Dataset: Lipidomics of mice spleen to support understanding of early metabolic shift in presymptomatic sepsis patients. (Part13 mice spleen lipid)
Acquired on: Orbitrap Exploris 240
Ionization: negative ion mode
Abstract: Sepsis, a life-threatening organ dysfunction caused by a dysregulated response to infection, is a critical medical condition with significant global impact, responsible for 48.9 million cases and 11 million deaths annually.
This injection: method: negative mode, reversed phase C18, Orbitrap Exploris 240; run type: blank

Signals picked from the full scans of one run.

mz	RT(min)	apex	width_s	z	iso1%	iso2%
521.082	6.34	2.6e6	7	1	52	33
808.037	6.35	8.7e6	7	1	68	104
818.065	6.35	7.1e6	7	1	73	83
799.142	6.35	5.6e6	7	1	73	67
828.094	6.36	1.8e6	8	1	68	-
817.157	6.38	2.1e6	6	1	75	56
952.051	6.39	1.3e6	9	1	79	99
206.973	6.47	1.3e6	16	1	5	-
808.037	6.55	1.7e7	9	1	63	106
828.094	6.55	1.1e7	10	1	65	62
803.140	6.55	1.9e6	10	1	44	-
831.043	6.55	1.5e6	8	1	72	84
756.175	6.57	1.7e6	9	-	-	-
818.065	6.58	2.4e7	10	1	66	75
719.149	6.58	1.3e7	8	-	-	-
720.149	6.58	1.0e7	8	-	-	-
746.168	6.58	7.2e6	9	1	63	44
729.177	6.58	5.5e6	7	1	65	62
816.070	6.58	1.6e6	10	1	65	-
841.071	6.58	1.4e6	5	-	-	-
751.159	6.58	1.3e6	6	1	70	35
593.122	6.59	3.4e8	6	1	56	43
639.127	6.59	1.1e7	6	1	54	40
797.165	6.59	7.0e6	10	1	65	-
661.109	6.59	1.6e6	6	1	47	40
683.172	6.60	5.6e7	6	1	66	52
799.138	6.60	1.6e7	10	1	66	54
721.147	6.60	1.2e7	8	1	51	30
202.079	6.60	7.4e6	7	1	10	-
203.087	6.60	2.7e6	8	-	-	-
521.082	6.60	2.6e6	6	1	54	31
773.068	6.60	1.5e6	8	1	62	72
755.175	6.61	2.2e6	10	-	-	-
757.172	6.61	1.3e6	9	-	-	-
740.546	6.62	2.3e6	7	1	49	-
893.155	6.64	1.8e6	6	1	77	81
782.637	7.05	1.2e6	9	1	45	11
206.973	7.11	1.8e6	83	-	-	-
898.087	7.22	4.6e6	8	1	61	47
896.089	7.22	3.9e6	8	1	73	-
887.193	7.22	3.6e6	8	1	71	57
888.058	7.22	2.5e6	8	1	61	59
906.118	7.22	2.3e6	8	1	72	86
886.060	7.23	1.8e6	8	1	67	-
922.077	7.56	1.1e7	8	1	83	98
932.105	7.56	8.4e6	9	1	76	68
903.152	7.56	7.1e6	7	1	76	62
958.053	7.56	2.7e6	8	1	80	-
743.139	7.57	1.9e7	7	1	70	58
869.165	7.57	4.4e6	7	1	81	99
947.181	7.57	3.3e6	7	1	83	74
960.051	7.57	3.2e6	7	1	68	54
896.185	7.57	2.3e6	8	1	83	72
968.082	7.57	1.7e6	8	1	68	80
833.188	7.57	1.5e6	7	-	-	-
834.189	7.58	1.5e6	7	1	77	44
202.079	7.59	1.9e6	14	1	15	-
667.141	7.68	8.8e6	7	1	62	47
595.101	7.69	2.1e6	8	1	58	41
873.159	7.70	5.3e6	9	1	80	62
902.113	7.70	3.8e6	10	1	69	55
793.168	7.70	1.9e6	8	1	69	82
892.084	7.71	9.8e6	9	1	74	88
884.053	7.71	8.2e6	8	1	60	49
882.055	7.71	6.9e6	8	1	75	-
844.032	7.85	1.4e6	7	1	57	61
854.060	7.86	2.5e6	7	1	57	44
852.063	7.86	2.2e6	8	1	71	-
843.167	7.86	1.5e6	8	1	69	56
1032.091	8.02	5.9e6	15	1	78	59
1042.120	8.02	4.8e6	15	1	67	47
1030.093	8.03	4.7e6	15	1	87	-
1040.122	8.03	4.4e6	15	1	95	-
1022.197	8.05	6.9e6	14	-	-	-
1024.196	8.05	3.6e6	14	-	-	-
1050.151	8.05	2.7e6	14	1	83	80
223.028	8.08	1.2e7	7	-	-	-
202.079	8.08	4.2e6	14	1	12	-
225.025	8.08	1.4e6	7	-	-	-
951.234	8.09	9.9e7	7	1	85	80
313.078	8.09	3.3e7	7	1	22	16
239.060	8.09	2.2e7	7	-	-	-
1021.196	8.09	7.8e6	14	-	-	-
941.205	8.09	7.5e6	8	1	88	106
387.097	8.09	4.8e6	7	1	32	18
297.047	8.09	3.5e6	7	1	24	16
968.223	8.09	3.1e6	8	1	96	82
240.058	8.09	3.0e6	7	1	12	9
241.056	8.09	2.3e6	7	-	-	-
1025.195	8.09	2.2e6	12	-	-	-
977.230	8.09	2.0e6	8	1	98	87
224.027	8.09	1.7e6	7	1	13	-
203.087	8.09	1.4e6	12	-	-	-
507.121	8.09	1.3e6	7	1	45	27
1023.196	8.10	6.4e6	12	-	-	-
461.116	8.13	3.0e6	8	1	37	31
743.139	8.17	5.5e7	8	1	71	59
833.189	8.17	6.0e6	10	1	77	70
789.144	8.18	4.5e6	8	1	79	54
815.178	8.18	1.7e6	8	1	80	63
896.184	8.20	2.8e6	9	1	74	63
932.106	8.21	7.1e6	7	1	77	67
869.165	8.21	5.7e6	9	-	-	-
871.163	8.21	5.5e6	9	1	66	46
922.077	8.22	9.2e6	8	1	73	94
797.604	8.22	6.3e6	10	1	47	13
870.166	8.22	5.1e6	9	-	-	-
903.152	8.23	6.1e6	7	1	75	61
947.181	8.23	5.7e6	9	1	84	73
567.088	8.27	1.2e6	8	1	46	32
960.051	8.28	1.4e6	8	1	65	54
667.141	8.31	1.5e6	9	1	59	44
892.084	8.34	1.5e6	9	1	79	93
996.095	9.10	2.1e6	8	1	84	106
1006.124	9.13	2.0e6	9	1	88	77
962.077	9.54	2.2e6	11	1	64	66
961.212	9.56	2.6e6	10	1	79	64
818.158	9.57	1.7e6	9	-	-	-
960.079	9.57	1.4e6	11	1	81	-
972.106	9.59	4.1e6	11	1	64	56
970.108	9.59	3.3e6	10	1	82	-
980.132	9.59	2.9e6	7	1	77	84
1006.124	9.59	2.1e6	10	1	85	81
990.166	9.59	1.3e6	3	1	80	59
998.093	9.60	2.4e6	12	1	58	43
996.095	9.60	2.0e6	12	1	89	-
817.157	9.61	2.4e6	9	-	-	-
819.156	9.62	1.4e6	8	1	56	26
1048.013	9.88	2.2e6	10	1	71	62
1046.015	9.88	1.6e6	10	1	95	-
1037.983	9.88	1.3e6	10	1	73	73
803.105	9.90	2.0e6	10	1	71	62
206.973	9.95	2.2e6	136	-	-	-
965.195	10.21	1.7e6	9	1	89	90
1025.161	10.33	2.3e6	12	1	99	90
1108.108	10.49	3.7e6	20	-	-	-
1119.137	10.49	1.4e6	18	1	52	24
743.139	10.50	1.0e7	8	1	70	53
1114.140	10.50	4.0e6	18	1	92	108
817.157	10.50	1.7e6	9	-	-	-
1110.106	10.50	1.4e6	20	1	54	-
1124.169	10.52	1.9e6	16	-	-	-
818.158	10.52	1.5e6	7	1	71	37
1017.222	10.54	6.6e6	11	-	-	-
1095.215	10.54	6.2e6	16	-	-	-
1042.242	10.54	3.1e6	12	-	-	-
1044.241	10.54	2.9e6	12	1	53	39
1015.224	10.55	5.6e6	11	1	99	-
202.079	10.55	3.6e6	10	1	12	-
240.059	10.55	1.7e6	10	1	12	-
1025.252	10.56	6.4e7	9	1	95	89
313.078	10.56	1.3e7	9	1	20	13
239.060	10.56	1.2e7	10	-	-	-
223.028	10.56	8.8e6	9	-	-	-
387.097	10.56	4.6e6	10	1	34	20
1125.171	10.56	2.0e6	16	1	87	-
1051.249	10.56	1.6e6	10	1	93	78
203.087	10.56	1.2e6	10	-	-	-
1043.242	10.57	2.9e6	12	-	-	-
297.047	10.57	1.5e6	10	-	-	-
1096.216	10.58	6.0e6	17	-	-	-
1018.222	10.58	4.8e6	11	1	71	-
1099.214	10.59	2.1e6	16	-	-	-
1097.215	10.62	6.2e6	16	1	61	-
1106.110	10.65	5.7e6	20	1	81	-
1109.108	10.65	2.1e6	20	-	-	-
1117.139	10.66	3.2e6	18	1	69	-
1104.111	10.67	4.1e6	20	1	93	-
743.138	11.47	1.4e6	10	1	68	57
988.046	11.48	2.7e6	10	1	66	55
986.048	11.48	2.1e6	10	1	82	-
206.973	11.87	1.3e6	151	-	-	-
1054.155	12.58	1.4e6	12	-	-	-
1048.123	12.60	1.9e6	13	-	-	-
1035.230	12.61	1.8e6	12	1	89	78
1056.154	12.62	1.3e6	12	-	-	-
1046.124	12.63	3.4e6	13	1	70	-
1044.126	12.63	2.6e6	13	1	88	-
1036.096	12.63	2.1e6	13	1	68	68
1034.098	12.64	1.3e6	13	1	86	-
1011.200	12.82	2.3e6	12	1	102	95
1092.057	12.84	2.3e6	12	1	78	62
1090.059	12.84	1.6e6	12	1	98	-
1001.171	12.85	1.2e6	10	1	79	106
1082.171	13.07	1.8e6	7	1	83	50
1102.087	13.08	3.7e6	7	1	69	44
1100.089	13.08	3.2e6	6	1	100	-
1092.058	13.08	2.8e6	6	1	80	63
1090.060	13.08	2.0e6	6	1	93	-
1028.191	13.09	2.2e6	6	1	90	91
965.195	13.10	8.0e6	6	1	93	87
875.144	13.10	3.0e6	6	1	86	73
1081.175	13.10	2.2e6	7	-	-	-
1003.170	13.10	2.0e6	6	1	69	49
1079.188	13.10	1.9e6	6	1	101	-
1001.171	13.10	1.7e6	6	1	88	-
593.122	13.16	2.9e6	4	1	55	42
1181.126	13.17	3.6e6	8	1	90	55
1178.124	13.17	2.5e6	8	-	-	-
1188.159	13.17	2.4e6	8	1	105	-
1191.158	13.17	2.2e6	8	-	-	-
1198.188	13.17	1.3e6	7	-	-	-
1200.188	13.18	1.2e6	7	-	-	-
1099.271	13.20	1.6e8	3	1	107	103
313.078	13.20	2.2e7	3	1	21	13
202.079	13.20	1.0e7	5	1	11	-
241.056	13.20	6.0e6	3	-	-	-
224.027	13.20	5.9e6	3	1	10	-
1169.236	13.20	4.9e6	7	1	88	88
203.087	13.20	3.3e6	5	-	-	-
1116.265	13.20	3.2e6	4	1	88	-
1179.121	13.20	3.2e6	8	-	-	-
1126.269	13.20	1.9e6	4	1	89	64
1167.258	13.20	1.7e6	5	1	105	-
1125.267	13.20	1.7e6	5	-	-	-
1100.428	13.20	1.2e6	4	-	-	-
239.060	13.21	5.5e7	3	-	-	-
223.028	13.21	4.4e7	3	-	-	-
1027.160	13.21	1.8e7	5	1	56	31
1091.241	13.21	1.2e7	5	1	81	57
1071.167	13.21	1.0e7	5	1	89	91
1089.242	13.21	9.8e6	5	1	96	-
240.058	13.21	7.9e6	3	1	6	-
387.097	13.21	7.6e6	4	1	37	25
1115.211	13.21	6.1e6	4	1	74	86
225.025	13.21	4.8e6	3	-	-	-
1180.125	13.21	4.5e6	8	-	-	-
1118.269	13.21	4.1e6	5	1	64	35
297.047	13.21	3.1e6	4	1	31	-
965.195	13.22	4.6e7	4	1	96	88
875.144	13.22	1.9e7	4	1	82	70
1026.162	13.22	1.7e7	5	-	-	-
803.105	13.22	3.3e6	4	1	56	74
893.155	13.22	3.1e6	7	1	78	80
1190.157	13.24	2.8e6	8	-	-	-
1192.157	13.24	1.3e6	8	-	-	-
1184.125	13.24	1.2e6	10	-	-	-
1085.127	13.27	1.6e6	18	-	-	-
1011.200	13.28	5.4e6	7	1	87	86
1087.128	13.28	1.7e6	18	1	65	38
1162.218	13.29	1.3e6	4	1	90	64
1003.170	13.32	2.9e6	8	1	68	46
1001.171	13.32	2.5e6	5	1	83	-
1230.205	13.36	1.3e6	13	-	-	-
1025.162	13.39	3.2e7	5	1	97	93
1088.156	13.39	1.7e6	5	1	84	96
1063.137	13.41	2.2e6	5	1	77	56
1160.055	13.41	1.7e6	5	-	-	-
1016.197	13.41	1.4e6	7	-	-	-
1139.154	13.42	2.8e6	6	1	114	-
1161.055	13.42	2.0e6	5	1	114	97
1061.137	13.42	2.0e6	5	1	90	-
1152.023	13.42	1.7e6	5	1	88	61
951.233	13.45	6.3e6	4	1	89	78
1011.200	13.47	1.1e7	7	1	89	81
1003.170	13.50	6.4e6	6	1	68	50
1001.171	13.50	5.8e6	5	1	79	-
1079.187	13.50	5.3e6	7	1	100	102
1092.058	13.50	4.1e6	5	1	70	72
1028.184	13.50	3.9e6	3	1	87	82
1090.059	13.50	2.6e6	5	1	102	-
1153.187	13.50	1.6e6	5	-	-	-
1033.184	13.50	1.2e6	4	1	68	63
965.195	13.51	4.6e7	3	1	91	89
875.145	13.51	1.7e7	3	1	87	76
1100.089	13.51	4.1e6	5	1	95	110
893.155	13.51	2.2e6	3	-	-	-
1110.117	13.51	1.6e6	4	1	86	72
951.233	13.54	3.7e7	3	1	87	78
1019.221	13.54	5.1e6	3	1	82	85
941.205	13.54	5.0e6	3	1	84	106
815.178	13.54	3.9e6	3	1	71	66
743.138	13.54	1.8e6	3	1	69	58
1032.091	13.54	1.6e6	3	1	84	74
593.122	13.54	1.6e6	3	1	58	38
1040.122	13.54	1.4e6	3	1	88	101
1031.094	13.54	1.2e6	3	-	-	-
905.228	13.56	2.9e6	3	1	86	76
1120.142	13.58	1.7e6	3	1	96	-
1118.143	13.58	1.3e6	5	1	74	-
965.195	13.59	6.0e7	4	1	94	86
875.144	13.59	2.2e7	4	1	84	76
1011.200	13.60	1.6e7	3	1	96	95
803.105	13.60	4.0e6	4	1	78	59
893.155	13.60	3.3e6	4	1	74	75
1026.162	13.61	9.3e6	8	-	-	-
1255.148	13.61	2.8e6	7	-	-	-
203.087	13.61	2.8e6	5	-	-	-
1257.146	13.61	1.5e6	7	-	-	-
1173.290	13.62	1.5e8	3	1	108	-
223.028	13.62	5.0e7	3	-	-	-
239.060	13.62	4.9e7	3	-	-	-
313.078	13.62	2.4e7	3	1	21	13
1164.263	13.62	9.5e6	3	-	-	-
1163.263	13.62	8.0e6	3	-	-	-
202.079	13.62	6.9e6	6	1	13	-
240.058	13.62	6.4e6	3	1	9	-
224.027	13.62	5.7e6	3	-	-	-
297.047	13.62	5.3e6	3	-	-	-
241.056	13.62	5.2e6	3	-	-	-
225.025	13.62	4.4e6	3	-	-	-
1190.281	13.62	4.4e6	4	1	110	-
387.097	13.62	4.2e6	3	1	31	-
1243.259	13.62	3.7e6	5	1	103	83
1252.148	13.62	1.5e6	7	-	-	-
1165.260	13.63	1.2e7	3	1	71	56
1086.129	13.63	3.2e6	4	1	106	79
1241.276	13.63	2.2e6	3	1	122	-
1199.286	13.63	1.7e6	3	1	99	101
815.178	13.64	1.2e7	4	1	76	66
1177.179	13.64	6.7e6	5	1	69	45
1175.183	13.64	4.9e6	7	1	98	-
1085.127	13.64	2.9e6	5	-	-	-
1253.149	13.64	2.5e6	7	1	115	-
1256.145	13.64	2.3e6	8	-	-	-
905.227	13.64	1.8e6	4	1	88	98
1274.206	13.64	1.3e6	6	1	47	29
1115.211	13.65	1.6e7	7	1	107	109
1025.161	13.65	9.5e6	8	-	-	-
1027.160	13.65	9.0e6	8	1	57	37
743.139	13.65	7.0e6	4	1	75	60
1262.178	13.65	2.0e6	7	1	102	-
593.122	13.65	1.5e6	4	-	-	-
861.182	13.65	1.3e6	3	1	61	61
1229.204	13.67	2.3e6	5	1	107	-
1153.187	13.67	2.0e6	5	1	67	63
1152.188	13.67	1.5e6	5	-	-	-
1151.187	13.67	1.2e6	4	-	-	-
1076.117	13.75	1.2e6	3	1	72	56
1042.121	13.77	1.6e6	4	1	69	48
1040.122	13.77	1.4e6	4	1	91	-
815.178	13.78	1.3e7	4	1	78	66
593.122	13.78	7.2e6	4	1	56	39
905.228	13.78	7.1e6	4	1	89	81
1025.160	13.78	4.0e6	4	1	99	97
941.204	13.78	3.8e6	4	1	77	99
1019.221	13.78	3.3e6	4	1	90	86
743.139	13.78	2.8e6	5	1	68	55
968.225	13.78	2.8e6	4	1	82	71
639.127	13.78	2.6e6	4	1	56	44
1091.221	13.85	1.4e6	4	1	100	-
965.195	13.86	8.0e6	3	1	92	84
1056.245	13.86	3.3e6	3	1	100	57
1055.245	13.86	3.0e6	3	-	-	-
875.145	13.86	2.4e6	3	1	87	75
1235.144	13.86	2.4e6	3	1	116	110
1094.220	13.86	1.5e6	3	1	59	37
1329.167	13.93	2.3e6	6	1	84	-
1338.194	13.93	2.0e6	6	1	96	61
1326.172	13.93	1.5e6	6	1	120	-
1336.197	13.93	1.3e6	6	1	108	-
1247.309	13.94	1.0e8	3	1	122	-
313.078	13.94	2.3e7	3	1	18	13
239.060	13.94	2.1e7	3	-	-	-
743.139	13.94	2.1e7	3	1	65	55
965.194	13.94	1.5e7	3	-	-	-
966.195	13.94	1.5e7	3	1	88	53
1055.244	13.94	1.4e7	3	1	103	101
1237.280	13.94	5.1e6	4	-	-	-
875.144	13.94	3.7e6	3	1	82	78
1264.298	13.94	3.6e6	4	1	113	-
387.097	13.94	3.4e6	3	1	24	15
1317.281	13.94	3.3e6	5	1	91	79
203.087	13.94	2.0e6	3	-	-	-
1315.294	13.94	1.7e6	5	1	120	-
951.234	13.94	1.4e6	3	1	69	55
1039.233	13.94	1.3e6	3	1	58	39
223.028	13.95	2.9e7	3	-	-	-
1025.161	13.95	1.1e7	4	1	101	97
202.079	13.95	7.5e6	3	1	16	-
1238.281	13.95	7.1e6	4	1	117	103
567.088	13.95	4.7e6	3	1	50	42
297.047	13.95	4.3e6	3	1	21	19
224.027	13.95	3.7e6	3	-	-	-
225.025	13.95	3.0e6	3	-	-	-
240.059	13.95	2.6e6	3	-	-	-
241.056	13.95	2.1e6	3	-	-	-
1115.211	13.96	2.5e7	4	1	104	97
1328.166	13.96	2.6e6	7	-	-	-
1098.201	13.96	2.2e6	5	1	109	69
1097.201	13.96	1.8e6	4	-	-	-
521.082	13.96	1.7e6	3	1	35	-
1331.164	13.96	1.4e6	7	1	71	-
1176.178	13.98	3.0e6	10	1	98	74
1175.176	13.98	2.4e6	10	-	-	-
1203.174	13.98	1.9e6	5	1	91	102
1278.101	13.99	1.5e6	9	1	102	72
461.116	14.04	3.4e6	3	1	42	26
1157.166	14.04	3.1e6	7	1	99	98
1055.245	14.05	1.0e7	4	1	101	95
1085.128	14.05	4.3e6	8	1	105	99
1155.163	14.05	1.7e6	5	1	80	-
507.121	14.05	1.6e6	4	1	38	22
1120.240	14.05	1.2e6	3	1	62	39
1093.220	14.06	2.5e6	5	1	75	49
1092.222	14.06	2.3e6	5	-	-	-
1146.133	14.06	1.9e6	5	1	74	51
1144.133	14.06	1.5e6	5	1	110	-
1154.162	14.06	1.4e6	4	-	-	-
1169.237	14.07	2.6e6	5	1	102	95
